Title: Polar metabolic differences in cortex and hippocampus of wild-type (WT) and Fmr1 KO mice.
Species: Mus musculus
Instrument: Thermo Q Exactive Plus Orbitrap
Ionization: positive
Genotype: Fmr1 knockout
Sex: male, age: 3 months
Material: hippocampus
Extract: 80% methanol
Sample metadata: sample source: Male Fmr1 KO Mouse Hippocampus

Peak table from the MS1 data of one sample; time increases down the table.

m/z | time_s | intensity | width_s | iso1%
90.066 | 91 | 8.2e4 | 12 | -
728.559 | 91 | 7.0e4 | 14 | -
838.629 | 91 | 6.7e4 | 13 | -
81.394 | 91 | 5.7e4 | 7 | -
748.585 | 91 | 5.5e4 | 10 | -
780.553 | 91 | 5.3e4 | 9 | -
729.588 | 92 | 4.8e5 | 12 | 49
773.944 | 92 | 4.7e5 | 9 | 87
84.509 | 92 | 4.7e5 | 16 | -
699.245 | 92 | 4.6e5 | 9 | 29
752.558 | 92 | 3.7e5 | 17 | 50
81.618 | 92 | 3.6e5 | 19 | -
73.077 | 92 | 2.2e5 | 9 | -
940.497 | 92 | 1.9e5 | 7 | 93
746.605 | 92 | 1.6e5 | 33 | 51
81.730 | 92 | 1.4e5 | 23 | -
796.585 | 92 | 1.3e5 | 16 | 66
99.092 | 92 | 1.3e5 | 12 | -
702.542 | 92 | 1.3e5 | 22 | -
81.289 | 92 | 1.2e5 | 29 | -
772.938 | 92 | 9.8e4 | 6 | -
764.939 | 92 | 8.5e4 | 16 | -
720.553 | 92 | 7.8e4 | 16 | -
720.589 | 92 | 5.6e4 | 16 | -
746.568 | 93 | 1.2e5 | 30 | -
719.541 | 93 | 5.9e4 | 10 | -
81.401 | 93 | 5.4e4 | 12 | -
592.324 | 95 | 1.5e5 | 27 | -
385.273 | 95 | 1.3e5 | 29 | -
812.695 | 95 | 1.2e5 | 30 | -
783.651 | 95 | 8.8e4 | 20 | -
779.574 | 95 | 6.8e4 | 13 | -
666.434 | 95 | 5.8e4 | 17 | -
87.624 | 95 | 4.8e4 | 9 | -
565.538 | 95 | 3.8e4 | 14 | -
710.592 | 96 | 3.5e5 | 26 | 50
339.289 | 96 | 1.9e5 | 30 | 24
96.045 | 96 | 1.3e5 | 24 | -
703.545 | 96 | 6.4e4 | 14 | -
276.097 | 96 | 5.7e4 | 13 | -
164.307 | 96 | 5.0e4 | 6 | -
728.603 | 98 | 5.3e5 | 25 | 29
293.106 | 98 | 2.3e5 | 17 | -
338.341 | 98 | 1.9e5 | 22 | -
73.025 | 98 | 1.5e5 | 13 | -
167.034 | 98 | 9.5e4 | 14 | -
281.247 | 98 | 8.5e4 | 13 | -
550.547 | 98 | 8.3e4 | 13 | -
936.518 | 98 | 7.9e4 | 6 | 54
196.060 | 98 | 7.7e4 | 13 | -
215.055 | 98 | 6.9e4 | 6 | -
232.081 | 98 | 6.3e4 | 9 | -
454.155 | 99 | 4.4e5 | 16 | 19
204.087 | 99 | 3.2e5 | 22 | -
780.589 | 99 | 1.3e5 | 22 | -
126.055 | 99 | 1.3e5 | 17 | -
546.524 | 99 | 1.2e5 | 17 | -
284.295 | 99 | 1.2e5 | 61 | -
928.005 | 99 | 1.0e5 | 11 | 114
214.071 | 99 | 9.6e4 | 17 | -
872.644 | 99 | 9.3e4 | 19 | -
483.327 | 99 | 6.9e4 | 20 | -
819.287 | 99 | 6.2e4 | 10 | -
756.634 | 99 | 6.0e4 | 16 | -
178.050 | 99 | 5.0e4 | 6 | -
186.076 | 101 | 2.6e5 | 22 | -
933.507 | 101 | 2.4e5 | 23 | 111
601.334 | 101 | 2.3e5 | 29 | -
910.487 | 101 | 2.2e5 | 14 | 66
860.313 | 101 | 1.8e5 | 10 | -
524.298 | 101 | 1.5e5 | 27 | -
790.620 | 101 | 1.3e5 | 35 | -
828.691 | 101 | 1.2e5 | 33 | -
102.165 | 101 | 1.1e5 | 13 | -
480.308 | 101 | 1.0e5 | 20 | -
581.308 | 101 | 9.8e4 | 22 | -
576.571 | 101 | 9.8e4 | 13 | -
102.221 | 101 | 9.7e4 | 14 | -
150.055 | 101 | 7.8e4 | 10 | -
385.306 | 101 | 7.1e4 | 12 | -
299.258 | 101 | 6.4e4 | 14 | -
282.279 | 101 | 6.4e4 | 14 | -
272.258 | 101 | 6.3e4 | 6 | -
102.277 | 101 | 5.2e4 | 9 | -
263.200 | 102 | 3.8e5 | 13 | 26
526.314 | 102 | 2.3e5 | 30 | -
918.484 | 102 | 2.1e5 | 17 | 100
621.303 | 102 | 1.8e5 | 24 | -
555.292 | 102 | 1.6e5 | 22 | -
610.335 | 102 | 7.3e4 | 26 | -
570.282 | 104 | 5.4e5 | 23 | 33
530.529 | 104 | 4.0e5 | 7 | -
267.195 | 104 | 1.7e5 | 16 | -
341.305 | 104 | 1.7e5 | 36 | -
299.162 | 104 | 1.5e5 | 10 | -
603.293 | 104 | 1.5e5 | 24 | -
297.242 | 104 | 1.3e5 | 20 | -
253.216 | 104 | 1.3e5 | 17 | -
526.292 | 104 | 1.2e5 | 19 | -
219.174 | 104 | 1.0e5 | 51 | -
271.226 | 104 | 1.0e5 | 17 | -
249.185 | 104 | 8.6e4 | 17 | -
279.231 | 105 | 1.3e5 | 17 | -
265.180 | 105 | 1.1e5 | 20 | -
266.139 | 105 | 1.1e5 | 17 | -
140.011 | 105 | 8.3e4 | 22 | -
361.273 | 106 | 4.8e5 | 24 | 23
583.324 | 106 | 4.7e5 | 32 | 36
482.324 | 106 | 3.1e5 | 30 | -
159.065 | 106 | 2.5e5 | 14 | -
454.292 | 106 | 2.2e5 | 25 | -
236.113 | 106 | 2.1e5 | 13 | -
269.211 | 106 | 1.6e5 | 29 | -
251.164 | 106 | 1.5e5 | 17 | -
295.226 | 106 | 1.3e5 | 17 | -
380.227 | 106 | 1.3e5 | 17 | -
251.200 | 106 | 1.1e5 | 22 | -
258.116 | 106 | 1.0e5 | 10 | -
351.180 | 106 | 1.0e5 | 20 | -
285.206 | 106 | 8.4e4 | 12 | -
244.227 | 106 | 8.4e4 | 23 | -
622.306 | 106 | 7.7e4 | 16 | -
466.329 | 106 | 6.1e4 | 14 | -
320.206 | 108 | 4.2e5 | 16 | -
299.200 | 108 | 3.1e5 | 13 | -
544.339 | 108 | 2.8e5 | 29 | 31
292.202 | 108 | 2.7e5 | 17 | -
352.248 | 108 | 2.4e5 | 13 | -
494.324 | 108 | 2.1e5 | 22 | -
233.153 | 108 | 2.0e5 | 13 | -
334.186 | 108 | 1.6e5 | 14 | -
203.143 | 108 | 1.5e5 | 16 | -
233.190 | 108 | 1.5e5 | 29 | -
302.196 | 108 | 1.3e5 | 17 | -
207.123 | 108 | 1.2e5 | 20 | -
398.289 | 108 | 1.1e5 | 12 | -
392.227 | 108 | 8.7e4 | 12 | -
286.238 | 108 | 7.8e4 | 20 | -
398.326 | 108 | 7.4e4 | 17 | -
341.196 | 108 | 6.8e4 | 9 | -
329.195 | 108 | 6.6e4 | 7 | -
247.133 | 109 | 2.0e5 | 10 | -
520.313 | 109 | 1.9e5 | 13 | -
149.132 | 109 | 1.8e5 | 20 | -
205.159 | 109 | 1.6e5 | 20 | -
167.143 | 109 | 1.5e5 | 17 | -
253.180 | 109 | 1.4e5 | 17 | -
272.222 | 109 | 1.4e5 | 17 | -
193.159 | 109 | 1.4e5 | 17 | -
288.180 | 109 | 1.4e5 | 14 | -
520.339 | 109 | 1.3e5 | 22 | -
189.127 | 109 | 1.3e5 | 19 | -
295.190 | 109 | 1.1e5 | 20 | -
502.292 | 109 | 1.1e5 | 26 | -
322.186 | 109 | 1.1e5 | 12 | -
311.185 | 109 | 1.0e5 | 17 | -
215.143 | 109 | 8.2e4 | 17 | -
376.233 | 109 | 7.4e4 | 17 | -
195.102 | 111 | 5.1e5 | 17 | -
125.096 | 111 | 4.0e5 | 17 | -
99.081 | 111 | 3.5e5 | 19 | -
274.165 | 111 | 3.4e5 | 13 | -
237.148 | 111 | 3.1e5 | 17 | -
149.096 | 111 | 2.9e5 | 20 | -
151.148 | 111 | 2.9e5 | 12 | -
167.070 | 111 | 2.8e5 | 17 | -
85.065 | 111 | 2.3e5 | 20 | -
179.143 | 111 | 1.9e5 | 19 | -
197.154 | 111 | 1.8e5 | 19 | -
239.164 | 111 | 1.8e5 | 17 | -
217.107 | 111 | 1.6e5 | 14 | -
300.217 | 111 | 1.6e5 | 10 | -
239.128 | 111 | 1.4e5 | 23 | -
308.206 | 111 | 1.3e5 | 14 | -
269.138 | 111 | 1.1e5 | 17 | -
175.148 | 111 | 1.0e5 | 16 | -
203.107 | 111 | 1.0e5 | 19 | -
235.169 | 111 | 9.7e4 | 22 | -
568.339 | 111 | 9.0e4 | 26 | -
602.337 | 111 | 8.2e4 | 20 | -
348.201 | 111 | 8.0e4 | 16 | -
309.206 | 111 | 6.5e4 | 13 | -
119.086 | 112 | 6.1e5 | 48 | -
179.107 | 112 | 5.7e5 | 19 | -
408.162 | 112 | 5.3e5 | 12 | -
205.122 | 112 | 4.1e5 | 13 | -
123.117 | 112 | 3.8e5 | 22 | -
498.345 | 112 | 3.4e5 | 25 | -
127.075 | 112 | 3.3e5 | 20 | -
235.133 | 112 | 3.3e5 | 20 | -
225.148 | 112 | 2.9e5 | 16 | -
149.060 | 112 | 2.7e5 | 14 | -
219.138 | 112 | 2.5e5 | 17 | -
265.143 | 112 | 2.3e5 | 12 | -
207.138 | 112 | 2.3e5 | 19 | -
285.169 | 112 | 2.1e5 | 16 | -
161.132 | 112 | 1.9e5 | 16 | -
400.342 | 112 | 1.9e5 | 22 | -
269.174 | 112 | 1.9e5 | 20 | -
147.117 | 112 | 1.8e5 | 17 | -
